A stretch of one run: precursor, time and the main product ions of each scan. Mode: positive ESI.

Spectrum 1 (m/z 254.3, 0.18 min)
m/z  Height [%]
238.0  14
237.0  84
236.0  10
220.1  6
212.0  5
196.9  4
196.0  11
195.0  93
194.0  100

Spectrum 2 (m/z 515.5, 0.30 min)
m/z  Height [%]
498.2  24
497.1  50
496.1  16
488.3  30
487.2  100
480.1  16
479.0  25
476.9  6
471.3  7
470.2  9
468.9  8
457.0  8
456.2  8
451.3  27
446.9  9
444.2  9
399.1  12
398.0  6
397.2  13
396.2  22
275.1  10
229.0  39

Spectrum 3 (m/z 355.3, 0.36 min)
m/z  Height [%]
340.0  3
339.0  9
338.1  3
337.1  4
336.1  4
318.9  2
285.8  23
284.8  100
268.9  7
267.9  22
266.9  94

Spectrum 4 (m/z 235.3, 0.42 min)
m/z  Height [%]
218.0  7
217.0  33
208.0  11
207.0  64
192.0  2
191.1  7
189.9  19
179.0  9
167.0  9
165.9  100
163.0  6
162.0  54
137.9  11
110.9  3
109.9  43
98.8  4
69.8  6

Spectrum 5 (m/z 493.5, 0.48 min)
m/z  Height [%]
483.9  2
476.1  4
475.2  9
474.2  3
466.1  9
465.1  100
456.9  5
448.1  9
446.7  2
394.0  36
376.1  3
346.1  10
295.0  2

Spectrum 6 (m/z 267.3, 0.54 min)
m/z  Height [%]
253.9  4
253.0  14
252.0  13
250.9  50
250.0  25
249.0  68
248.1  21
239.1  6
231.0  4
224.0  4
223.1  4
222.1  3
221.0  6
209.0  5
206.9  5
204.1  14
203.0  100
198.9  4
151.9  7
151.0  5
137.9  3
120.0  6

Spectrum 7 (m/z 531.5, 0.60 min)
m/z  Height [%]
521.5  12
515.0  15
514.2  38
513.2  85
512.2  70
504.3  74
503.3  100
502.2  19
496.1  21
495.0  57
494.0  38
488.3  31
487.2  24
485.9  18
484.9  24
473.0  21
468.2  13
467.3  40
462.8  15
433.2  28
415.1  15
412.1  12

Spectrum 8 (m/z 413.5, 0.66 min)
m/z  Height [%]
405.0  3
404.0  3
403.2  2
396.3  10
395.2  22
394.3  16
378.0  3
376.8  12
370.1  3
369.1  4
368.1  2
366.9  7
355.0  4
344.9  4
302.2  16
301.1  100
299.1  3
298.1  3
296.9  4
189.0  10
170.9  7

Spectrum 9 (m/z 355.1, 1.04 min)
m/z  Height [%]
340.1  2
339.0  9
338.1  2
337.0  5
336.1  4
318.9  2
285.8  24
284.8  100
284.3  3
268.9  7
267.9  22
266.9  98

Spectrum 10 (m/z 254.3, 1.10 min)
m/z  Height [%]
238.1  13
237.0  86
236.0  9
235.0  4
220.0  7
212.1  7
196.9  6
196.0  10
195.0  87
194.0  100

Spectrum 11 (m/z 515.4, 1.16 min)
m/z  Height [%]
506.1  7
498.3  21
497.2  42
496.2  25
492.9  6
488.2  30
487.2  100
479.0  23
478.1  7
472.2  7
471.2  8
469.0  13
457.2  12
451.2  17
447.0  7
444.3  13
399.0  8
398.2  12
397.3  19
396.3  20
275.1  11
229.1  39

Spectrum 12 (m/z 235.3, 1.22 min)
m/z  Height [%]
218.1  10
217.0  36
208.0  9
207.0  69
192.0  3
191.1  8
189.9  20
179.0  10
167.0  8
165.9  100
163.1  6
162.0  56
138.0  12
110.9  3
109.8  46
98.8  4
69.9  7

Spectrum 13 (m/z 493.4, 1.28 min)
m/z  Height [%]
477.2  2
476.3  4
475.2  8
474.2  5
466.2  4
465.1  100
456.9  5
448.2  8
447.1  3
394.0  36
376.1  4
346.2  11

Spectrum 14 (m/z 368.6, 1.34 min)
m/z  Height [%]
352.1  20
351.2  95
350.1  55
341.0  16
332.9  41
331.9  12
327.1  25
325.3  11
324.3  100
323.0  18
311.0  60
310.2  18
308.9  21
301.1  28
298.8  58
281.1  65
271.1  8
253.0  10
241.1  17
232.9  9
206.0  11
174.0  10

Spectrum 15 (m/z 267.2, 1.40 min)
m/z  Height [%]
253.9  4
252.9  14
251.9  15
250.9  56
250.0  19
249.0  73
248.1  24
238.2  5
224.1  4
223.0  4
221.0  4
209.0  8
206.9  4
205.9  4
204.0  12
203.0  100
198.9  5
188.0  4
182.0  4
151.9  10
150.9  5
120.0  8

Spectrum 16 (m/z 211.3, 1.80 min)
m/z  Height [%]
195.1  34
194.0  37
193.0  17
184.0  14
183.0  100
182.1  3
169.9  2
168.9  16
167.0  4
166.0  19
164.9  3
155.0  9
141.0  5
138.1  3
126.9  4
85.8  13
80.8  9
69.8  35

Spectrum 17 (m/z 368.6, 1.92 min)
m/z  Height [%]
351.1  100
350.1  60
349.4  9
341.2  13
332.9  36
332.1  11
327.2  23
324.4  90
322.9  14
311.0  52
310.0  12
308.8  12
301.1  24
298.7  36
296.9  5
281.1  72
241.2  12
232.9  10
206.1  13
205.0  10
174.0  9
149.0  14

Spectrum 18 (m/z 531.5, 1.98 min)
m/z  Height [%]
521.6  26
515.1  16
514.3  45
513.2  98
512.3  54
504.4  63
503.3  100
501.2  8
496.0  20
495.0  59
494.1  27
492.9  11
488.2  20
487.2  10
486.0  10
485.0  15
474.0  10
472.5  16
467.2  33
433.1  26
415.4  10
412.1  14

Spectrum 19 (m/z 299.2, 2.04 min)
m/z  Height [%]
283.1  15
282.1  23
281.0  100
280.0  18
272.1  4
271.0  47
263.0  12
260.8  3
256.1  6
254.0  4
253.1  10
240.9  4
238.9  7
235.1  8
225.0  17
211.0  41
209.0  3
199.0  7
186.1  4
185.0  3
180.9  12
158.1  4

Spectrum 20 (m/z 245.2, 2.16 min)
m/z  Height [%]
230.1  4
229.1  4
228.1  20
227.0  75
226.0  24
218.1  17
217.0  100
209.0  6
201.1  5
200.0  9
199.1  4
186.9  10
185.1  2
181.1  23
176.9  2
171.1  4
154.0  2
148.0  5
147.0  2
134.0  8
129.0  3
119.9  42

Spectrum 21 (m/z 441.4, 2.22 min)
m/z  Height [%]
431.2  6
425.1  6
424.2  35
423.1  100
422.2  24
406.0  18
405.0  32
404.0  8
402.9  9
399.2  20
398.0  10
396.0  9
394.9  13
382.9  22
380.3  9
379.2  22
325.3  7
324.7  15
316.1  14
315.2  91
273.2  12
213.1  18

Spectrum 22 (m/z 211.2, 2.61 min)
m/z  Height [%]
195.0  29
194.0  38
192.9  21
192.1  3
184.1  14
183.0  100
182.0  5
170.0  2
168.9  17
167.0  4
166.1  14
165.1  4
155.0  9
141.0  6
138.1  3
127.0  3
85.9  12
80.8  5
69.8  32

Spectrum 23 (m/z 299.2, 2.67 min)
m/z  Height [%]
283.0  17
282.1  18
281.0  100
280.1  18
272.1  7
271.0  45
270.0  5
262.9  11
260.9  5
256.1  5
255.1  5
254.1  6
253.1  8
252.1  4
240.9  7
238.9  6
235.0  10
225.0  10
210.9  34
198.9  5
186.1  4
180.9  8

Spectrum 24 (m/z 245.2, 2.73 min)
m/z  Height [%]
229.0  3
228.1  22
227.0  81
226.0  25
218.1  16
217.0  100
209.0  5
203.0  3
201.1  3
200.0  9
199.1  4
188.9  3
186.9  5
185.1  4
181.1  23
171.0  6
153.9  3
147.0  6
133.9  8
129.0  3
121.0  4
119.9  43

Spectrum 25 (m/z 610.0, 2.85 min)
m/z  Height [%]
593.3  11
592.3  26
591.5  13
591.0  11
590.4  4
574.4  6
573.8  9
572.8  15
565.2  5
564.3  4
514.3  15
496.3  5
494.2  7
493.2  4
463.4  14
421.3  4
371.0  4
355.0  100
285.0  5
283.4  6
281.1  7
267.1  4

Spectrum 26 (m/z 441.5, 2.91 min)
m/z  Height [%]
432.3  10
424.3  29
423.1  100
422.2  33
406.0  16
404.9  34
404.1  9
402.9  8
399.2  27
398.2  8
397.3  8
395.0  15
382.9  22
382.1  9
379.2  19
367.1  7
324.9  23
316.2  12
315.2  86
273.2  12
213.0  13
185.0  7

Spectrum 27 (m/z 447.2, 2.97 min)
m/z  Height [%]
438.4  3
431.1  67
430.0  100
429.2  67
428.1  18
412.2  3
411.0  12
410.0  4
404.2  3
401.1  4
388.9  7
388.1  5
387.1  5
347.2  3
346.1  31
332.0  2
329.0  2
320.9  2
244.1  20
226.0  8

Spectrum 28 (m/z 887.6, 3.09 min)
m/z  Height [%]
870.6  8
869.9  4
869.3  14
868.3  8
860.6  49
859.5  100
851.8  4
851.0  3
850.3  6
844.5  2
840.6  3
802.5  3
774.5  6
773.6  5
756.5  5
747.6  5
746.5  11

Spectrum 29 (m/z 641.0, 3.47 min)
m/z  Height [%]
624.2  15
623.2  38
622.4  18
621.7  26
605.0  21
603.9  10
596.2  4
595.1  8
594.2  5
590.7  4
580.6  5
578.3  7
577.3  31
576.3  100
543.1  8
526.3  4
525.4  5
524.8  4
524.1  6
401.3  8
311.4  5
283.3  12

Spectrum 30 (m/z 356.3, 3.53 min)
m/z  Height [%]
340.1  3
339.0  10
338.1  3
337.1  3
286.9  14
285.9  23
284.8  87
268.9  19
268.0  24
267.0  100

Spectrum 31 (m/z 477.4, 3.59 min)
m/z  Height [%]
460.3  12
459.2  33
458.3  20
449.1  7
442.0  5
441.0  11
440.1  5
432.2  5
418.9  3
379.2  18
378.0  100
377.2  3
362.2  2
361.1  8
360.2  31
263.1  3
238.2  7
237.0  63

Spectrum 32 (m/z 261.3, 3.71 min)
m/z  Height [%]
245.1  9
244.1  31
242.9  37
242.1  6
234.1  14
233.1  100
232.1  3
231.0  4
226.1  5
224.9  12
222.9  9
217.1  15
216.1  8
213.0  5
202.9  7
200.9  5
155.0  13
148.0  3
147.0  7
137.0  9
135.9  86
134.9  15

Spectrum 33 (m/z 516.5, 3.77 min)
m/z  Height [%]
506.7  7
499.2  20
498.2  34
497.2  35
488.3  33
487.2  100
481.0  22
480.0  14
479.2  17
471.0  15
458.8  9
457.1  12
453.2  7
451.3  16
447.3  6
444.2  11
401.0  14
399.9  6
398.2  6
397.2  5
396.2  19
275.1  12

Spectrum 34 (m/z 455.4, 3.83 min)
m/z  Height [%]
438.2  21
437.1  64
436.1  22
420.0  5
419.0  18
417.9  9
412.0  3
410.1  7
409.0  11
397.0  8
386.9  3
340.1  3
338.9  9
338.1  14
329.1  5
315.1  4
247.1  24
240.1  6
229.1  18
216.1  10
215.0  100
213.1  3

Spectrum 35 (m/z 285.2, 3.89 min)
m/z  Height [%]
270.0  10
268.9  100
268.1  12
267.0  15
266.1  6
249.0  2
240.1  2
217.0  3

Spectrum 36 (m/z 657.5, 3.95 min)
m/z  Height [%]
640.4  37
639.3  100
638.3  30
621.9  7
621.1  23
620.2  21
614.5  8
613.2  27
612.1  14
598.3  8
596.4  16
595.4  42
594.2  6
593.5  4
592.3  16
557.3  27
556.3  73
541.2  6
540.3  4
538.4  8
336.2  5
332.1  4

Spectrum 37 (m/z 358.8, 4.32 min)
m/z  Height [%]
342.3  6
341.3  43
340.4  100
323.0  11
322.1  4
320.9  3
315.1  3
314.3  6
313.0  4
301.0  4
289.0  5
288.0  21
287.0  13
286.0  7
271.1  7
270.0  20
269.0  17
268.0  5
233.0  9
213.1  4
132.0  3
106.0  2

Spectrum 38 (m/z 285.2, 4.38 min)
m/z  Height [%]
269.9  9
268.9  100
268.1  17
267.0  19
266.1  7
240.2  4
239.0  2
227.1  2
226.1  2
216.9  7

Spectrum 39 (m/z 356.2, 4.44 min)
m/z  Height [%]
340.0  3
339.0  10
338.1  3
337.2  3
286.9  15
285.8  24
284.9  92
268.9  20
268.0  23
266.9  100

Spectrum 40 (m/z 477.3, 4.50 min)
m/z  Height [%]
468.3  3
460.3  15
459.2  25
458.4  18
449.2  5
441.0  14
438.9  4
434.2  3
432.2  4
431.1  6
418.7  8
408.9  3
379.2  19
378.1  100
377.2  3
362.2  8
361.1  10
360.2  32
263.1  6
238.0  4
237.0  72
229.0  2

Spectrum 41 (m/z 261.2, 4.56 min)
m/z  Height [%]
245.1  5
244.1  26
243.1  32
242.1  10
234.1  15
233.0  100
232.1  6
226.0  7
224.8  9
222.9  10
217.0  10
216.1  10
214.1  5
213.1  6
203.0  8
200.9  7
155.0  16
148.0  3
147.1  6
137.0  4
135.9  72
134.9  13

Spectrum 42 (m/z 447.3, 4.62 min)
m/z  Height [%]
437.8  2
432.0  7
431.0  88
430.0  100
429.2  74
428.1  15
411.9  6
411.0  12
410.0  4
402.0  3
400.9  6
399.9  3
389.0  5
388.2  7
378.8  2
347.2  5
346.2  28
331.0  5
327.1  3
288.8  2
244.0  12
226.1  7

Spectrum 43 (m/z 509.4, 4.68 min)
m/z  Height [%]
492.3  6
491.2  22
490.2  12
482.3  6
481.1  100
480.3  9
472.9  10
472.1  4
465.1  2
464.2  10
462.9  10
451.2  5
445.2  3
441.0  4
438.1  2
411.2  2
410.1  35
394.2  3
390.9  3
362.2  3
346.1  12

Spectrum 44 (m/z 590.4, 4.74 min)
m/z  Height [%]
573.3  26
572.3  31
571.3  20
555.0  5
554.4  12
553.8  9
553.1  24
546.4  6
545.1  13
544.1  6
532.4  10
531.3  23
478.3  11
477.2  63
475.2  28
474.1  100
460.2  7
459.2  19
431.3  6
381.2  13
351.2  15
350.2  97

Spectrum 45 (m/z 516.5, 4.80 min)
m/z  Height [%]
499.2  26
498.2  52
497.1  42
488.3  34
487.3  100
480.9  29
480.0  20
479.2  16
471.2  10
459.2  8
458.6  8
456.9  8
452.1  6
451.3  16
444.2  13
401.2  15
400.6  8
400.0  13
398.0  13
397.3  9
396.3  12
275.1  17

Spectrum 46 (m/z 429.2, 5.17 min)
m/z  Height [%]
412.2  4
411.3  17
410.2  12
393.0  9
384.2  2
383.0  5
372.1  3
371.0  5
360.9  2
359.9  15
358.9  44
358.4  50
342.9  2
342.0  29
341.0  100
340.4  3
311.3  17
309.3  3

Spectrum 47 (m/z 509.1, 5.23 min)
m/z  Height [%]
499.9  3
492.2  7
491.2  20
490.2  10
481.1  100
480.1  5
474.0  2
472.9  6
472.1  5
464.2  11
463.0  4
451.1  4
410.1  38
392.8  4
362.1  4
346.1  11

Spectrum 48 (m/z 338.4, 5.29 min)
m/z  Height [%]
323.0  4
322.3  17
321.2  100
320.1  13
319.2  5
315.2  3
304.4  6
303.2  47
302.2  4
282.2  4
281.0  4
280.0  4
279.0  3
268.3  4
254.2  3
240.2  4
226.2  4
222.9  5
198.2  5
196.1  4
195.0  4
182.1  11

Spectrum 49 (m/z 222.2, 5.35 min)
m/z  Height [%]
211.0  5
209.0  42
206.9  75
206.0  6
205.0  20
204.1  21
203.1  19
195.0  5
194.1  7
193.0  15
179.0  5
178.1  7
177.1  9
176.0  4
175.0  5
164.8  64
162.8  100
151.1  5
132.9  4
96.7  15
86.0  8
72.9  7

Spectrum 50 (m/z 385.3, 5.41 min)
m/z  Height [%]
368.1  33
367.1  100
366.2  46
356.2  6
355.1  9
348.9  19
348.0  7
340.2  16
338.9  11
327.0  36
325.3  9
324.4  61
316.9  7
312.9  7
295.1  7
287.1  32
273.2  7
272.1  25
267.1  19
257.0  6
252.1  16
249.0  29

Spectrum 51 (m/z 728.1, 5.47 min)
m/z  Height [%]
714.0  6
711.4  20
710.4  41
709.2  100
692.1  26
691.5  9
690.9  43
685.2  7
684.3  25
683.3  51
681.9  9
681.1  10
669.0  7
629.3  35
613.2  24
612.5  15
610.9  6
610.1  6
609.0  8
565.5  9
514.4  12
453.3  6

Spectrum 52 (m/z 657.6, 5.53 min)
m/z  Height [%]
641.4  10
640.4  35
639.3  100
638.2  30
621.9  7
621.0  25
620.1  17
614.4  19
613.3  17
610.9  6
598.6  9
596.4  16
595.4  46
592.3  14
557.4  29
556.3  80
541.2  7
540.3  11
539.0  7
538.3  6
383.3  6
332.1  7

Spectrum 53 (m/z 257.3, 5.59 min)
m/z  Height [%]
241.1  16
240.0  100
239.0  64
238.1  13
229.0  8
222.1  25
214.1  11
213.1  8
211.0  6
201.1  11
200.0  8
198.8  61
196.9  34
196.1  8
187.1  9
173.1  12
139.9  8
129.0  23
116.9  6
104.0  7
102.9  16
88.9  10

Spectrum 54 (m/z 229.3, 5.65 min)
m/z  Height [%]
213.0  31
212.0  27
211.0  78
210.1  9
201.1  9
193.0  8
187.1  7
186.1  10
185.0  7
183.1  13
182.0  11
181.0  46
173.0  5
159.1  6
155.0  7
150.9  100
116.0  9
112.8  15
104.9  18
102.9  14
88.9  8
69.9  18

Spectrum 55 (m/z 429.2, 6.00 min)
m/z  Height [%]
421.0  5
419.9  7
419.2  5
413.1  2
412.3  7
411.2  44
410.2  22
407.1  3
401.1  2
400.2  3
393.3  14
392.2  3
384.1  4
383.1  15
382.0  2
359.8  18
358.6  86
342.1  28
341.0  100
311.4  21
309.3  6

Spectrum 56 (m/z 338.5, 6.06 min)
m/z  Height [%]
329.2  3
323.2  4
322.3  19
321.2  100
320.2  12
319.3  7
315.8  4
315.1  3
304.3  11
303.2  45
293.1  6
282.3  3
268.3  5
254.3  7
240.2  6
226.2  6
198.1  4
197.0  3
196.1  4
182.0  7
149.1  4
142.1  3

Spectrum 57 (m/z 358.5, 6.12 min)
m/z  Height [%]
350.2  2
349.5  2
348.8  2
342.1  5
341.2  52
340.3  100
339.2  5
315.1  2
314.6  3
314.1  3
313.2  3
288.9  7
287.9  19
286.9  18
286.0  5
284.9  3
271.0  9
270.0  26
269.0  17
268.0  8
213.1  6
105.9  2

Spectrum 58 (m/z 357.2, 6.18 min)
m/z  Height [%]
341.1  8
340.2  58
339.1  10
338.2  6
314.4  4
287.9  10
286.8  59
285.9  93
284.9  42
271.0  4
270.0  15
268.9  68
267.9  100
266.9  48

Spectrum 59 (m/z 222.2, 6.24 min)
m/z  Height [%]
210.9  8
208.9  54
208.0  5
206.9  100
206.0  6
205.0  20
204.0  16
203.0  21
195.0  8
194.0  9
193.1  19
181.1  5
179.0  9
178.1  4
177.1  11
175.0  8
165.0  21
162.8  21
161.0  8
150.0  11
133.0  4
72.9  10

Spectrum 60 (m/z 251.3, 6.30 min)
m/z  Height [%]
242.9  5
241.9  3
241.0  8
237.0  55
235.0  82
234.0  23
233.0  100
232.0  64
224.0  3
223.1  17
215.0  13
209.1  9
208.1  4
207.1  3
206.1  3
205.0  4
196.1  8
195.0  5
174.9  15
166.0  2
157.0  10
153.0  13

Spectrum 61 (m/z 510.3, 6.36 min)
m/z  Height [%]
493.3  20
492.2  10
491.2  6
483.3  2
482.2  29
481.1  100
465.2  5
464.2  8
411.1  11
410.1  32
347.2  3
346.1  8

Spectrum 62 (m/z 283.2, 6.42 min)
m/z  Height [%]
269.0  10
268.1  13
267.0  65
266.1  85
265.1  100
264.1  25
255.1  10
254.3  2
247.1  11
239.1  8
238.1  7
237.0  8
236.1  3
227.2  5
223.0  5
213.2  4
211.1  7
177.0  6
135.1  6
134.1  5
133.0  7
95.0  3

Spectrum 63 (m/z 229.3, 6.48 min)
m/z  Height [%]
213.0  10
212.1  17
211.0  50
210.1  14
202.0  4
201.1  6
193.1  14
185.1  3
183.1  3
175.0  4
173.0  9
155.9  3
155.0  8
152.0  6
150.9  100
116.9  8
109.0  3
104.9  22
102.9  14
88.9  11
84.9  3
69.9  4

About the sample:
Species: Penicillium commune
Acquired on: LTQ FT
Study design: A survey of about 40 microbial strains from around the world, each sampled directly from the culture by real-time flow-probe mass spectrometry. The runs differ mainly by species and strain, with no treatment design.
Preparation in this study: Microbial colonies sampled directly with a Prosolia flow-probe liquid microjunction surface sampling; MS1 acquisition on LTQ FT.
Method: flow-probe liquid microjunction sampling, LTQ FT, MS1
Material: microbial culture
Data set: 40 Microbial Strains Worldwide Real-Time Metabolomics Using Flow-Probe Raw Thermo Files
MassIVE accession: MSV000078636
